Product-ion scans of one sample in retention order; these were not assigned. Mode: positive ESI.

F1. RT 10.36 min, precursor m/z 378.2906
x <- c(97.1034, 112.0285, 121.0341, 131.0022, 149.0052, 167.0255, 223.0487, 245.1644, 249.2703, 267.2676, 313.1464, 320.1133, 323.2249, 341.2379, 341.3033, 342.3147, 343.2474, 359.2494, 359.3099, 360.2476, 360.3186, 378.2910)
i <- c(0.068, 0.114, 0.047, 0.097, 0.036, 0.054, 0.097, 0.085, 0.046, 0.107, 0.085, 0.037, 0.051, 0.147, 0.119, 0.051, 0.055, 0.231, 0.044, 0.068, 0.069, 1.000)

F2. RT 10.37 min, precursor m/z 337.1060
x <- c(246.1114, 262.0558, 267.2431, 296.8716, 297.0937, 331.1896, 332.2047, 334.0259, 337.1050)
i <- c(0.090, 0.081, 0.051, 0.069, 0.045, 0.075, 0.045, 0.039, 1.000)

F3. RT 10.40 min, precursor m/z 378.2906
x <- c(85.1003, 95.0877, 97.1030, 112.0285, 121.0292, 131.0015, 149.0121, 223.0517, 245.1528, 254.1615, 267.2677, 268.2744, 323.2237, 325.1418, 341.2435, 341.3072, 342.3134, 359.2477, 359.3156, 360.2495, 360.3220, 378.2901)
i <- c(0.026, 0.034, 0.031, 0.124, 0.096, 0.041, 0.023, 0.094, 0.051, 0.046, 0.153, 0.051, 0.023, 0.025, 0.090, 0.234, 0.063, 0.245, 0.162, 0.032, 0.052, 1.000)

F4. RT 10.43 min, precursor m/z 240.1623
x <- c(95.0833, 100.1212, 109.0977, 111.1152, 119.0037, 120.0861, 123.1168, 131.0025, 131.0499, 134.0869, 149.0111, 150.0191, 156.8977, 167.0224, 171.0122, 208.1406, 217.1472, 222.8600, 226.1517, 226.2013, 233.9413, 238.1631)
i <- c(0.084, 0.070, 0.080, 0.056, 0.052, 0.056, 0.056, 0.164, 0.056, 0.054, 0.453, 0.050, 0.052, 0.323, 0.050, 0.120, 0.665, 0.048, 1.000, 0.054, 0.076, 0.106)

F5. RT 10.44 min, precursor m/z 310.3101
x <- c(86.0573, 93.0688, 97.0944, 100.0749, 109.1004, 114.0903, 121.0050, 149.1294, 163.1511, 173.0934, 175.0435, 215.0360, 229.0882, 251.0703, 252.1331, 268.2614, 271.2596, 275.0388, 279.0067, 290.8959, 293.2934, 306.9742)
i <- c(0.575, 0.426, 0.447, 0.511, 0.639, 0.553, 0.702, 1.000, 0.681, 0.681, 0.468, 0.426, 0.660, 0.426, 0.575, 0.639, 0.447, 0.426, 0.489, 0.532, 0.894, 0.511)

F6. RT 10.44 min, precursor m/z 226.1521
x <- c(90.9774, 115.0569, 131.0503, 133.0222, 142.9376, 143.9586, 158.9647, 159.0428, 161.0029, 161.9516, 174.8982, 175.0405, 187.0402, 187.0771, 191.9421, 204.1457, 211.0799, 212.1426, 213.0532, 220.9118, 221.1539, 226.1502)
i <- c(0.154, 0.333, 0.231, 0.214, 0.205, 0.162, 0.214, 0.265, 0.265, 0.239, 0.197, 1.000, 0.197, 0.222, 0.359, 0.359, 0.427, 0.239, 0.461, 0.214, 0.598, 0.282)

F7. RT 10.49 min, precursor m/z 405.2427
x <- c(166.0037, 183.0790, 189.0555, 203.0668, 206.9178, 212.0827, 227.0712, 228.0822, 243.1016, 244.1057, 259.0983, 272.0755, 281.1201, 296.2654, 315.9965, 318.3555, 345.0013, 357.1865, 359.2011, 373.2124, 403.2240, 405.2421)
i <- c(0.019, 0.024, 0.019, 0.023, 0.019, 0.026, 0.094, 0.033, 0.390, 0.066, 0.021, 0.021, 0.023, 0.025, 0.024, 0.020, 0.019, 0.030, 0.028, 0.028, 0.020, 1.000)

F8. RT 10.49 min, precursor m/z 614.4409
x <- c(83.0510, 100.0783, 121.1025, 159.1135, 189.1600, 190.1676, 199.1563, 232.1338, 258.2067, 287.8447, 337.0592, 380.1299, 385.8096, 398.8536, 437.8301, 465.3103, 514.8165, 537.3939, 594.4504, 611.2627, 611.4126, 614.4449)
i <- c(0.034, 0.052, 0.062, 0.044, 0.054, 0.033, 0.034, 0.036, 0.032, 0.040, 0.036, 0.034, 0.034, 0.037, 0.035, 0.034, 0.037, 0.053, 0.036, 0.035, 0.033, 1.000)

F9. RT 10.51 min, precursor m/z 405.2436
x <- c(95.1145, 185.0606, 187.1130, 189.0553, 197.0576, 211.0809, 213.0567, 217.0926, 227.0728, 228.0801, 229.0921, 234.9147, 243.1025, 243.9424, 244.1071, 268.1136, 270.1195, 335.1183, 361.0896, 373.2183, 381.1853, 405.2440)
i <- c(0.015, 0.017, 0.017, 0.040, 0.020, 0.027, 0.047, 0.019, 0.056, 0.034, 0.028, 0.016, 0.426, 0.018, 0.059, 0.017, 0.017, 0.017, 0.019, 0.026, 0.017, 1.000)

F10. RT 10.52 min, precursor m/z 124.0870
x <- c(116.9745, 124.0870)
i <- c(0.018, 1.000)

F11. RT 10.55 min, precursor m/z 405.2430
x <- c(109.0966, 131.0491, 138.1087, 187.0455, 190.0566, 197.0594, 216.0749, 225.0950, 239.0570, 243.1053, 270.8158, 284.0701, 304.9690, 307.1308, 336.1863, 338.9573, 363.7581, 369.1277, 377.8610, 403.1895, 403.2248, 405.2392)
i <- c(0.110, 0.078, 0.059, 0.076, 0.089, 0.063, 0.063, 0.055, 0.057, 0.332, 0.055, 0.082, 0.063, 0.068, 0.118, 0.061, 0.070, 0.063, 0.063, 0.091, 0.163, 1.000)

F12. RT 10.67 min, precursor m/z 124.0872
x <- c(109.0240, 124.0870)
i <- c(0.024, 1.000)

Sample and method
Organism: Citrus sinensis
Acquired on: maXis 4G
Preparation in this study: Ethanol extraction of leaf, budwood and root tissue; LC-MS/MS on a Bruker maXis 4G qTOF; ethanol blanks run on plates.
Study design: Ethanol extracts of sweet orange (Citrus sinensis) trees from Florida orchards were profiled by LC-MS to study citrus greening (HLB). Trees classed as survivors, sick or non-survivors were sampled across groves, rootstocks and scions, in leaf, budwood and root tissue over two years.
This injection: material: Roots; extract: ethanol; health: Sick; disease rating: 4; genotype: rootstock Sour Orange; strain: Parson Brown scion; setting: orchard grove
Title: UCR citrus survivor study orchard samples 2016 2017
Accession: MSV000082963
